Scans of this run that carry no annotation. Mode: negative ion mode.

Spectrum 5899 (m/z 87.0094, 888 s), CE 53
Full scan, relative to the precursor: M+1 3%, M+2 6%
strong (>30%): 87.009
medium (5-30%): 60.857 71.458 83.699 84.338

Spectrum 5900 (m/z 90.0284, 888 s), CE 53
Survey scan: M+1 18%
strong (>30%): 90.029
weak (<5%): 76.764 83.919

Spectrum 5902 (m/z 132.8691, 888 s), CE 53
strong (>30%): 132.869
medium (5-30%): 51.935 55.264 55.396 57.314 85.412 88.447 101.440 104.238 104.246

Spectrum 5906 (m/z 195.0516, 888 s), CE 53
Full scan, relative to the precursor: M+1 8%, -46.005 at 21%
strong (>30%): 59.014 75.009 108.104 160.853

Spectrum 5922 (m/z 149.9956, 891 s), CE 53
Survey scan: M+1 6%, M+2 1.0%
strong (>30%): 55.733 81.720 106.006 113.788 143.520

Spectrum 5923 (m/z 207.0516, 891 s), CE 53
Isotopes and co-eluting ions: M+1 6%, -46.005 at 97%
strong (>30%): 61.909 73.842 97.544 101.355 104.338 161.047 197.925 202.268

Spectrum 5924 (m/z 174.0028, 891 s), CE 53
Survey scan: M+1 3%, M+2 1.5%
strong (>30%): 61.988
medium (5-30%): 89.025
weak (<5%): 170.377

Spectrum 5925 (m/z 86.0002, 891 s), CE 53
strong (>30%): 60.261 63.282 65.716 79.817 81.153 81.653 86.000

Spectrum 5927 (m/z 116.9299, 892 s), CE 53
strong (>30%): 71.050 93.927 99.927 116.930

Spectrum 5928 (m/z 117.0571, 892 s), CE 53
strong (>30%): 71.050 73.030 81.110 93.113 99.927

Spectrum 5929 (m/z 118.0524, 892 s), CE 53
strong (>30%): 65.985 72.009 74.025 118.053

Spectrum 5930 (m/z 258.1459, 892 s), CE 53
strong (>30%): 63.900 176.178 229.213 251.905

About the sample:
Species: Rattus norvegicus
MS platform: Thermo Q Exactive Orbitrap
Preparation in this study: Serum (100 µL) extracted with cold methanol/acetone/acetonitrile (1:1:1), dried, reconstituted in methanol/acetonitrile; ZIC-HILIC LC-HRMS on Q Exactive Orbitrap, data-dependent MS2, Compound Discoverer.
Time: 3 weeks treatment
Treatment: vehicle (saline)
Health: control (group housed)
Material: serum
Run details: group: Control
Title: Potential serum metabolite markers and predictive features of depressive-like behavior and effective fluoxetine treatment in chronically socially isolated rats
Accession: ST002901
